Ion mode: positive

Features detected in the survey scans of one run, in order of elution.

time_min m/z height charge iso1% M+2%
4.38 114.975 9.9e0 - - -
4.39 197.087 5.2e1 - - -
4.39 105.035 4.5e1 - - -
4.40 566.163 3.6e1 - - -
4.40 771.218 2.5e1 - - -
4.41 1021.255 1.2e1 - - -
4.41 520.329 9.1e0 - - -
4.41 1412.400 2.4e1 - - -
4.41 772.204 1.3e1 - - -
4.42 681.107 5.0e1 - - -
4.42 1249.364 4.8e1 - - -
4.42 657.172 2.2e1 - - -
4.43 680.110 4.6e1 - - -
4.43 559.058 3.0e1 - - -
4.43 1273.328 2.4e1 - - -
4.44 560.054 1.7e1 - - -
4.44 677.095 1.5e1 - - -
4.46 155.033 1.1e1 - - -
4.46 186.962 3.6e1 - - -
4.46 143.965 1.0e1 - - -
4.46 209.087 8.7e0 - - -
4.47 145.934 1.6e1 - - -
4.48 159.972 1.1e1 - - -
4.49 465.107 3.4e1 - - -
4.49 736.739 1.9e1 - - -
4.49 102.014 1.6e1 - - -
4.49 172.000 1.0e1 - - -
4.49 346.238 9.1e0 - - -
4.50 111.986 1.8e1 - - -
4.51 771.217 2.5e1 - - -
4.51 737.404 1.2e1 - - -
4.52 374.232 1.5e1 - - -
4.53 715.135 4.9e1 - - -
4.53 682.150 3.0e1 - - -
4.53 169.984 1.1e1 - - -
4.53 139.028 9.1e0 - - -
4.54 186.956 2.4e1 - - -
4.54 593.168 2.0e1 - - -
4.55 279.175 5.1e1 - - -
4.56 130.013 1.1e1 - - -
4.57 110.021 1.9e1 - - -
4.60 115.969 1.3e1 - - -
4.61 461.768 1.7e1 - - -
4.62 186.964 2.8e1 - - -
4.62 596.178 2.3e1 - - -
4.63 370.246 4.3e1 - - -
4.63 356.236 2.4e1 - - -
4.63 348.188 1.5e1 - - -
4.64 128.953 4.2e1 - - -
4.64 438.000 1.6e1 - - -
4.66 577.165 2.7e1 - - -
4.66 538.231 2.1e1 - - -
4.66 156.968 9.1e0 - - -
4.67 323.136 2.3e1 - - -
4.68 625.180 3.0e1 - - -
4.68 165.060 1.9e1 - - -
4.68 182.990 1.0e1 - - -
4.70 145.934 1.3e1 - - -
4.72 141.963 4.3e1 - - -
4.72 159.966 1.4e1 - - -
4.72 115.968 1.1e1 - - -
4.72 100.510 1.1e1 - - -
4.72 171.992 1.0e1 - - -
4.73 112.019 1.7e1 - - -
4.73 139.028 9.1e0 - - -
4.74 448.105 4.1e1 - - -
4.74 139.992 9.7e0 - - -
4.74 735.897 9.1e0 - - -
4.75 577.163 2.7e1 - - -
4.75 112.958 1.0e1 - - -
4.77 158.006 3.0e1 - - -
4.77 344.262 1.3e1 - - -
4.78 186.959 3.6e1 - - -
4.79 145.936 1.2e1 - - -
4.80 111.987 2.2e1 - - -
4.81 130.970 5.3e1 - - -
4.81 577.163 2.8e1 - - -
4.81 114.973 1.1e1 - - -
4.82 130.013 1.3e1 - - -
4.83 154.998 1.1e1 - - -
4.84 115.970 1.5e1 - - -
4.84 100.512 1.0e1 - - -
4.85 428.071 5.1e1 - - -
4.85 678.091 3.7e1 - - -
4.85 679.100 3.7e1 1 35 -
4.85 147.051 2.9e1 - - -
4.85 1657.354 1.7e1 - - -
4.85 944.145 1.2e1 - - -
4.85 833.212 4.9e1 - - -
4.85 815.206 3.1e1 1 71 -
4.85 829.176 2.5e1 - - -
4.86 1624.374 3.8e1 1 116 -
4.86 843.200 1.4e1 - - -
4.87 1595.369 4.6e1 1 51 -
4.87 812.693 3.9e1 - - -
4.87 1573.467 1.7e1 - - -
4.87 565.170 1.1e1 - - -
4.88 793.194 5.1e1 - - -
4.88 1541.431 3.9e1 - - -
4.88 786.206 3.2e1 - - -
4.89 413.070 3.4e1 - - -
4.89 785.209 2.5e1 - - -
4.89 769.216 1.1e1 - - -
4.90 385.133 3.1e1 - - -
4.90 145.937 1.5e1 - - -
4.91 509.129 2.6e1 - - -
4.91 102.016 1.5e1 - - -
4.91 112.958 1.0e1 - - -
4.94 186.964 4.3e1 - - -
4.94 596.165 1.8e1 - - -
4.94 171.999 1.5e1 - - -
4.94 145.932 1.1e1 - - -
4.96 158.004 2.6e1 - - -
4.96 817.220 2.5e1 - - -
4.96 515.146 2.3e1 - - -
4.96 625.197 1.8e1 - - -
4.96 112.962 1.1e1 - - -
4.96 111.522 8.1e0 - - -
4.96 581.158 3.1e1 - - -
4.96 314.283 2.1e1 - - -
4.98 182.195 5.2e1 - - -
4.98 991.295 1.9e1 - - -
4.99 169.983 1.1e1 - - -
5.00 145.937 1.8e1 - - -
5.00 102.017 1.4e1 - - -
5.01 595.174 4.4e1 - - -
5.01 111.986 2.1e1 - - -
5.01 110.019 1.8e1 - - -
5.02 128.955 4.7e1 - - -
5.02 594.269 2.9e1 - - -
5.02 189.096 2.5e1 - - -
5.02 672.214 1.5e1 - - -
5.03 331.085 2.8e1 - - -
5.03 371.206 1.0e1 - - -
5.04 569.318 2.9e1 - - -
5.04 130.009 1.9e1 - - -
5.04 570.309 1.1e1 - - -
5.06 128.957 4.6e1 - - -
5.06 114.971 1.5e1 - - -
5.07 115.966 1.2e1 - - -
5.07 100.509 1.1e1 - - -
5.09 347.082 1.2e1 - - -
5.10 128.952 4.2e1 - - -
5.11 141.963 3.5e1 - - -
5.11 112.958 1.0e1 - - -
5.12 115.968 1.1e1 - - -
5.13 742.223 4.8e1 - - -
5.13 552.265 3.4e1 - - -
5.13 130.013 1.5e1 - - -
5.13 111.522 8.1e0 - - -
5.14 787.204 3.7e1 - - -
5.14 597.182 1.7e1 - - -
5.16 803.228 3.1e1 - - -
5.17 594.277 1.1e1 - - -
5.17 128.955 5.0e1 - - -
5.17 655.190 1.7e1 - - -
5.17 139.022 1.0e1 - - -
5.18 799.171 2.8e1 - - -
5.18 640.214 1.4e1 - - -
5.18 336.186 1.1e1 - - -
5.18 139.989 1.0e1 - - -
5.19 171.996 1.3e1 - - -
5.19 169.984 1.1e1 - - -
5.23 550.249 3.5e1 - - -
5.23 786.218 2.1e1 - - -
5.23 247.982 1.8e1 - - -
5.23 551.243 1.4e1 - - -
5.24 354.101 4.4e1 1 31 -
5.24 158.004 2.7e1 - - -
5.24 235.023 1.0e1 - - -
5.25 111.987 2.2e1 - - -
5.25 115.970 1.7e1 - - -
5.26 858.187 3.0e1 - - -
5.26 159.969 1.4e1 - - -
5.27 875.184 2.5e1 - - -
5.27 112.017 1.6e1 - - -
5.27 857.176 1.4e1 - - -
5.28 1532.317 2.3e1 - - -
5.28 130.009 1.3e1 - - -
5.29 590.076 2.7e1 - - -
5.29 526.137 1.3e1 - - -
5.29 1352.336 1.2e1 - - -
5.30 633.089 2.3e1 1 65 -
5.30 509.129 2.0e1 - - -
5.30 636.043 1.5e1 - - -
5.30 631.110 1.5e1 - - -
5.31 128.956 5.0e1 - - -
5.31 522.253 3.3e1 - - -
5.33 158.006 2.8e1 - - -
5.34 156.971 1.6e1 - - -
5.34 847.215 2.2e1 - - -
5.34 112.020 1.7e1 - - -
5.35 186.961 3.7e1 - - -
5.35 191.150 1.3e1 - - -
5.37 521.249 1.4e1 - - -
5.37 241.899 9.1e0 - - -
5.39 835.271 3.4e1 - - -
5.39 771.221 1.0e1 - - -
5.40 520.239 3.8e1 - - -
5.41 130.009 1.3e1 - - -
